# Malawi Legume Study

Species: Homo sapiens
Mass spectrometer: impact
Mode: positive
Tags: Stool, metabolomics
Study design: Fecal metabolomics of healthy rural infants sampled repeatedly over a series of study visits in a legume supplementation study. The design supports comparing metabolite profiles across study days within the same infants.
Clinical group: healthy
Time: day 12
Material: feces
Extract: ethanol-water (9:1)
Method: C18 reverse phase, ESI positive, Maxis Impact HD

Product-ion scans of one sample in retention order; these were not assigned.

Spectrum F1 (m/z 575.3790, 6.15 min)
strong (>30%): 313.2734 575.3770
medium (5-30%): 239.9713 314.2737 335.0562 393.2505 459.2448 515.3223 518.3209 555.2883 572.0322 573.3585
weak (<5%): 148.0707 261.1344 299.0496 335.0820 337.2750 401.2847 519.2955 537.2847 554.0569 573.3007

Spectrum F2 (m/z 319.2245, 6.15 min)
strong (>30%): 319.2224
medium (5-30%): 136.9286 184.0733 201.1474 224.1093 228.9784 240.0979 275.1494 277.1542 283.1510 285.7721 293.8355 313.2165
weak (<5%): 95.0867 125.0034 181.0235 206.1086 275.9534 277.0981 293.1648

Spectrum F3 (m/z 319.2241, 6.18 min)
strong (>30%): 319.2250
medium (5-30%): 86.0962 97.9882 136.9315 152.0197 162.1277 166.0026 178.0148 184.0729 201.0789 217.9932 227.0945 233.9585 255.2814 280.2216 288.1064 300.0285 300.2164 303.1547

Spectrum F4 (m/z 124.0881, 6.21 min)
strong (>30%): 124.0867
weak (<5%): 84.0481

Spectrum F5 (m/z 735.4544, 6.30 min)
strong (>30%): 184.0728
medium (5-30%): 87.0401 125.0005 164.9374 185.0757 321.1580 370.9127 435.1532 631.4194 689.4383 731.6062 732.5416 732.6228
weak (<5%): 168.0768 339.2969 493.7827 518.3384 566.9478 632.4123 641.9227 690.4509 733.6139

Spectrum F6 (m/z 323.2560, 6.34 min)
strong (>30%): 283.2638 323.2544
medium (5-30%): 97.1016 139.1112 167.1452 203.1392 227.2082 265.2466 293.1857
weak (<5%): 86.0069 127.1093 171.1299 179.1138 234.1115 247.2687 255.2262 266.2508 283.1540 284.2694 321.7450

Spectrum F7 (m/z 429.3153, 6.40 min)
strong (>30%): 429.3185
medium (5-30%): 85.0276 111.0738 131.0302 160.9979 168.9564 171.0359 256.0054 271.1153 301.0715 312.2465 325.0757 328.0633 343.1993 359.1894 375.2418 385.2838 387.1049 394.2957 427.2825 427.3598 427.7387

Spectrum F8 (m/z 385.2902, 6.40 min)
strong (>30%): 385.2896
medium (5-30%): 85.1013 148.0584 151.1499 171.0526 195.0161 213.9516 216.9271 280.3140 293.2099 297.9545 305.1628 309.2729 315.2269 327.2549 329.2235 334.0687 338.3434 339.2327 342.9704 353.1724 383.2821

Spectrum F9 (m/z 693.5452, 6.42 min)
strong (>30%): 552.5406
medium (5-30%): 81.0645 128.8808 308.2955 380.1943 414.9081 444.2238 523.4520 534.5150 551.5117 553.4778 553.5430 554.5726
weak (<5%): 90.0643 143.0014 221.0342 266.2881 320.1471 450.0223 552.4311 596.1794 632.5173

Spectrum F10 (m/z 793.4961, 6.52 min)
strong (>30%): 538.5202 539.5224 793.4920
medium (5-30%): 157.0729 184.0724 266.2873 309.3008 312.2911 326.3107 340.3044 370.4415 395.2981 520.5092 536.5054 538.4510 538.7028 622.0489 701.4993 747.4849 789.5427 790.5514 791.5280

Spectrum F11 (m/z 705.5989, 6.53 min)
strong (>30%): 184.0728
medium (5-30%): 185.0737 566.5536 703.5775 705.5916
weak (<5%): 124.9974 564.5297 567.5571 568.5569

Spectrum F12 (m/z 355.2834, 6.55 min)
strong (>30%): 355.2821
medium (5-30%): 96.0157 99.0426 109.0077 124.9939 172.0830 184.0720 215.0896 216.0925 230.1352 264.2644 313.2867 331.2931 338.3051 353.2639

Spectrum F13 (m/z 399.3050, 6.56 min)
strong (>30%): 399.3080
medium (5-30%): 85.0273 133.9742 141.0954 182.0993 186.0560 230.0271 338.1223 357.2371 367.0018 369.0135 378.0038
weak (<5%): 133.0992 164.0798 258.8659 322.1659 330.1763 332.8837 341.2308 346.0984 388.2581 391.2590

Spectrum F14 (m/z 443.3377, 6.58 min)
strong (>30%): 443.3336
medium (5-30%): 425.7628
weak (<5%): 97.1019 123.0431 136.1212 168.0435 171.1543 198.9790 228.9737 309.2686 313.8997 340.8839 359.1524 366.1935 377.1154 399.2880 409.3344 417.6716 422.2707 425.3770 428.1206

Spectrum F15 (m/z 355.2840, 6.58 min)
strong (>30%): 355.2805
medium (5-30%): 179.0191 184.0749 186.0753 280.1648 309.8703 331.3037
weak (<5%): 140.1505 155.1220 157.1562 159.1135 171.1387 233.0734 251.1959 264.2681 288.9152 308.2540 315.1624 338.1388

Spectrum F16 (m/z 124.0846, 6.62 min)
strong (>30%): 124.0863
weak (<5%): 84.0383 107.0587

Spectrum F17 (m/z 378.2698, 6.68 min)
strong (>30%): 376.3176 378.2666
medium (5-30%): 81.0688 99.1178 101.0615 107.0810 139.0771 141.0033 155.0130 158.0136 175.0286 175.1139 177.0242 187.0081 195.1226 203.0577 244.1558 263.9529 296.1086 334.6834 337.0957 371.1869

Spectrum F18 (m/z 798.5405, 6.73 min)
strong (>30%): 538.5204
medium (5-30%): 326.3030 539.5267 540.5206 796.5370
weak (<5%): 180.1048 236.2396 237.2405 250.3124 264.2673 267.1745 272.2559 309.2942 399.0311 520.5063 521.5212 536.4937 537.4905 539.4177 782.6490 795.5139 795.6108

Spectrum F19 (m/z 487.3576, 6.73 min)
strong (>30%): 487.3586
medium (5-30%): 313.2760 314.2754
weak (<5%): 81.0722 140.0689 146.0999 162.1172 165.0889 171.1393 176.9992 213.1517 235.8519 260.0711 281.3001 295.0439 299.2595 305.1324 342.9723 413.8715 415.2690 427.1807 449.7130

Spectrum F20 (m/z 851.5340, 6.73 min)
strong (>30%): 851.5371
medium (5-30%): 87.0436 95.0837 140.0672 184.0708 190.0591 283.0205 308.0889 357.1156 377.2581 379.1768 379.2832 497.1961 552.5868 579.5163 754.6113 805.5259 806.5267 847.6093 848.5462 848.5874 849.6840

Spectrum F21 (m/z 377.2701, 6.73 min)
strong (>30%): 195.1215 377.2653
medium (5-30%): 135.0963 179.0736 215.1252 220.0207 241.9970 287.2369 311.2552 341.9623
weak (<5%): 155.0112 190.9596 203.0262

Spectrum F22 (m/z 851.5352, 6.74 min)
strong (>30%): 851.5321
medium (5-30%): 179.1793 184.0762 271.2934 287.9933 304.0337 313.2681 338.2733 377.2601 379.1599 445.5209 486.1987 588.5015 610.4592 727.1237 770.9683 805.5396 806.5348 847.5886 848.6051 849.6787
weak (<5%): 281.1350

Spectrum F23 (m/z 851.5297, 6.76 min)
strong (>30%): 851.5311
medium (5-30%): 87.0445 120.0822 144.9808 241.1064 281.1151 283.0199 284.1545 341.3112 377.2623 378.2831 552.5408 577.4929 627.0569 644.3660 656.1266 658.2578 754.6462 805.5276 847.5755 848.6651 849.5806

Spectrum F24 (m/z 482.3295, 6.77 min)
strong (>30%): 341.3069 464.3143 482.3268
medium (5-30%): 83.0839 109.1039 143.8546 193.1580 198.0532 216.0645 283.1853 299.2599 310.3055 313.2688 337.0967 339.2965 342.3069 421.2705 422.2634 459.5445 465.2605 465.3234 480.3024

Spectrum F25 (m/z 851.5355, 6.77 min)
strong (>30%): 851.5369
medium (5-30%): 107.0758 142.0271 174.0553 254.9757 280.1741 287.0012 293.2132 317.1835 526.3282 573.3649 600.5047 600.7944 607.1624 617.5443 641.3887 716.8359 728.5816 761.4421 805.5193 806.5302 815.5394

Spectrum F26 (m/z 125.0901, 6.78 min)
strong (>30%): 84.0457 84.9599 107.0588

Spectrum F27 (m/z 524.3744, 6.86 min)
strong (>30%): 104.1055 184.0730 341.3038 524.3766
medium (5-30%): 86.0994 125.0009 138.1136 142.0278 155.0087 173.0247 177.0848 185.0701 331.2328 339.2845 340.2946 343.1940 353.3063 354.2765 409.0015 421.2798 465.2387 522.3787

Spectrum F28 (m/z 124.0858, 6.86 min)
strong (>30%): 124.0860
weak (<5%): 83.0605

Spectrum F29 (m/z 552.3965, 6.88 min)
strong (>30%): 88.0395 101.0972 111.1152 117.0898 125.1287 133.0832 170.1355 175.1528 186.1225 213.9842 230.0411 234.1801 261.1532 266.7969 273.1749 274.1883 299.9004 331.7290 425.0565 443.1810 543.3621 550.3712

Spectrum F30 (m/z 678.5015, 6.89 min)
strong (>30%): 536.5415 537.4901 538.5037
medium (5-30%): 109.1033 113.0986 124.0204 125.1357 184.0695 239.2312 268.2632 299.2591 330.2097 337.1014 365.1359 393.7618 410.7467 521.4944 535.5425 536.4910 538.3235 539.5261 599.3480
